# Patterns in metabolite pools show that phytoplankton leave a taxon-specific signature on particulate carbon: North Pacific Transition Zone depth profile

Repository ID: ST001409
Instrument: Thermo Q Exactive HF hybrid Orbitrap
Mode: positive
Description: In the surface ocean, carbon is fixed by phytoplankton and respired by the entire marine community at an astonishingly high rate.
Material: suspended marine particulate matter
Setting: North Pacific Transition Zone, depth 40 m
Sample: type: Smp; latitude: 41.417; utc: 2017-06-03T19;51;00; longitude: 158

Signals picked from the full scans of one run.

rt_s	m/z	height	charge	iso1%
260	193.002	4.4e4	-	-
261	164.071	4.6e4	-	-
261	112.095	4.2e4	-	-
261	328.202	4.1e4	-	-
261	120.102	4.0e4	-	-
262	284.295	4.0e4	-	-
264	276.090	7.9e4	-	-
264	303.145	5.1e4	-	-
264	73.077	4.1e4	-	-
265	218.129	4.6e4	-	-
265	158.154	4.5e4	-	-
265	180.088	1.1e5	-	-
266	127.123	1.1e5	-	-
266	246.055	6.5e4	-	-
266	112.062	4.9e4	-	-
266	165.066	4.1e4	-	-
266	247.111	4.0e4	-	-
270	340.189	1.2e5	-	-
270	177.033	7.0e4	-	-
270	149.931	5.0e4	-	-
270	119.061	4.3e4	-	-
270	394.189	4.1e4	-	-
271	484.177	3.1e5	1	21
271	141.047	2.6e5	-	-
271	219.134	2.2e5	-	-
271	270.134	1.3e5	-	-
271	198.124	9.8e4	-	-
271	269.101	9.1e4	-	-
271	272.092	6.6e4	-	-
271	253.118	6.3e4	-	-
271	518.085	5.6e4	-	-
272	128.036	5.1e4	-	-
272	154.072	4.3e4	-	-
275	202.108	1.3e5	-	-
275	182.129	5.1e4	-	-
276	232.154	2.1e5	-	-
276	421.150	6.7e4	-	-
276	150.091	4.2e4	-	-
277	170.075	4.1e4	-	-
278	280.264	9.4e4	-	-
278	215.106	8.1e4	-	-
279	290.171	6.6e4	-	-
279	129.028	5.2e4	-	-
279	142.123	4.8e4	-	-
279	136.022	4.3e4	-	-
280	133.105	5.5e4	-	-
280	276.134	4.7e4	-	-
281	216.060	2.5e5	-	-
281	215.062	6.0e4	-	-
284	112.051	3.1e5	-	-
284	285.030	5.3e4	-	-
284	177.088	5.2e4	-	-
284	431.100	4.8e4	-	-
284	288.144	4.3e4	-	-
285	258.109	9.9e4	-	-
285	262.068	8.2e4	-	-
285	104.107	5.2e4	-	-
286	386.042	1.9e5	-	-
286	447.095	6.6e4	-	-
286	147.931	5.2e4	-	-
286	222.149	5.1e4	-	-
286	314.145	4.4e4	-	-
286	338.342	3.8e5	-	-
286	137.059	3.5e5	-	-
286	331.200	6.1e4	-	-
286	133.076	4.0e4	-	-
286	214.127	3.9e4	-	-
287	399.912	1.8e5	-	-
287	269.161	1.4e5	-	-
287	119.035	1.3e5	-	-
287	160.062	5.2e4	-	-
288	223.108	6.1e4	-	-
288	91.095	4.4e4	-	-
288	209.103	4.1e4	-	-
289	215.139	8.4e4	-	-
289	166.109	4.0e4	-	-
290	170.093	6.8e4	-	-
290	340.123	4.1e4	-	-
291	120.081	1.5e5	-	-
291	138.091	5.3e4	-	-
292	397.912	1.7e5	-	-
293	174.113	6.6e4	-	-
293	198.080	6.1e4	-	-
293	240.171	4.3e4	-	-
294	100.040	5.8e4	-	-
294	867.340	4.8e4	-	-
295	276.108	4.4e4	-	-
296	129.066	1.6e5	-	-
296	122.071	1.5e5	-	-
297	112.095	4.1e4	-	-
297	243.149	9.6e4	-	-
297	261.160	4.5e4	-	-
298	456.156	3.9e4	-	-
301	213.094	1.3e5	-	-
304	114.067	3.5e5	-	-
306	152.057	9.4e4	-	-
308	170.081	1.5e5	-	-
308	383.400	4.0e4	-	-
308	165.077	3.9e4	-	-
308	242.113	1.0e5	-	-
311	126.078	8.5e4	-	-
313	114.055	4.0e4	-	-
314	243.134	4.3e4	-	-
315	170.048	1.3e5	-	-
315	595.060	5.0e4	-	-
317	383.971	4.7e4	-	-
318	282.279	3.0e5	-	-
318	166.073	1.9e5	-	-
318	357.098	1.6e5	-	-
318	196.083	1.6e5	-	-
318	230.060	1.4e5	-	-
318	373.093	1.3e5	-	-
318	153.077	1.2e5	-	-
318	223.977	1.1e5	-	-
319	444.271	3.1e5	-	-
319	339.345	1.1e5	-	-
319	130.123	6.8e4	-	-
319	164.118	5.2e4	-	-
319	208.108	4.3e4	-	-
319	110.080	4.3e4	-	-
319	211.144	5.5e4	-	-
319	146.118	4.8e4	-	-
319	115.095	3.9e4	-	-
319	76.076	3.9e4	-	-
320	259.255	5.7e4	-	-
320	229.118	5.2e4	-	-
320	147.113	4.6e4	-	-
320	398.265	4.2e4	-	-
321	129.077	6.1e4	-	-
321	153.066	6.0e4	-	-
321	183.113	5.6e4	-	-
321	171.080	5.0e4	-	-
321	301.176	4.8e4	-	-
321	339.264	4.3e4	-	-
321	283.165	4.2e4	-	-
322	156.049	9.7e4	-	-
322	272.970	8.3e4	-	-
322	262.144	4.3e4	-	-
323	213.094	1.4e5	-	-
323	149.013	8.1e4	-	-
323	221.095	7.2e4	-	-
323	156.102	6.3e4	-	-
323	366.211	4.0e4	-	-
324	310.129	2.4e5	-	-
324	224.095	1.8e5	-	-
324	365.141	1.0e5	-	-
324	114.128	7.7e4	-	-
324	127.064	5.8e4	-	-
324	105.045	5.7e4	-	-
324	318.170	5.7e4	-	-
324	357.968	5.3e4	-	-
325	319.055	1.0e5	-	-
325	294.145	7.4e4	-	-
325	593.198	6.5e4	-	-
325	550.709	5.9e4	-	-
325	107.050	4.7e4	-	-
326	137.935	2.2e5	-	-
326	336.181	1.1e5	-	-
326	425.178	1.0e5	-	-
326	187.004	7.3e4	-	-
326	487.654	6.8e4	-	-
327	199.111	2.8e5	-	-
327	79.042	1.2e5	-	-
327	78.035	3.0e5	-	-
327	205.109	7.9e4	-	-
328	165.102	1.2e5	-	-
328	109.040	1.1e5	-	-
328	274.151	1.1e5	-	-
328	356.938	6.3e4	-	-
329	165.009	3.3e5	-	-
329	138.174	2.7e5	-	-
329	530.143	1.2e5	-	-
329	84.058	1.2e5	-	-
329	445.274	9.0e4	-	-
329	199.181	7.1e4	-	-
329	256.300	6.4e4	-	-
329	422.184	6.2e4	-	-
330	349.143	2.5e5	-	-
330	354.940	1.7e5	-	-
330	227.530	1.5e5	-	-
330	140.055	1.5e5	-	-
330	281.888	1.4e5	-	-
330	108.081	6.9e4	-	-
331	310.830	2.3e5	-	-
331	446.865	1.7e5	-	-
331	401.248	1.3e5	-	-
331	151.098	1.2e5	-	-
331	137.994	8.5e4	-	-
331	278.211	7.8e4	-	-
332	145.979	2.3e5	-	-
332	130.967	1.9e5	-	-
332	182.081	1.6e5	-	-
332	223.896	1.0e5	-	-
332	147.977	1.0e5	-	-
333	458.883	2.6e5	-	-
333	308.832	2.5e5	-	-
333	456.885	2.5e5	-	-
333	181.170	2.1e5	-	-
333	506.708	2.1e5	-	-
333	285.818	2.0e5	-	-
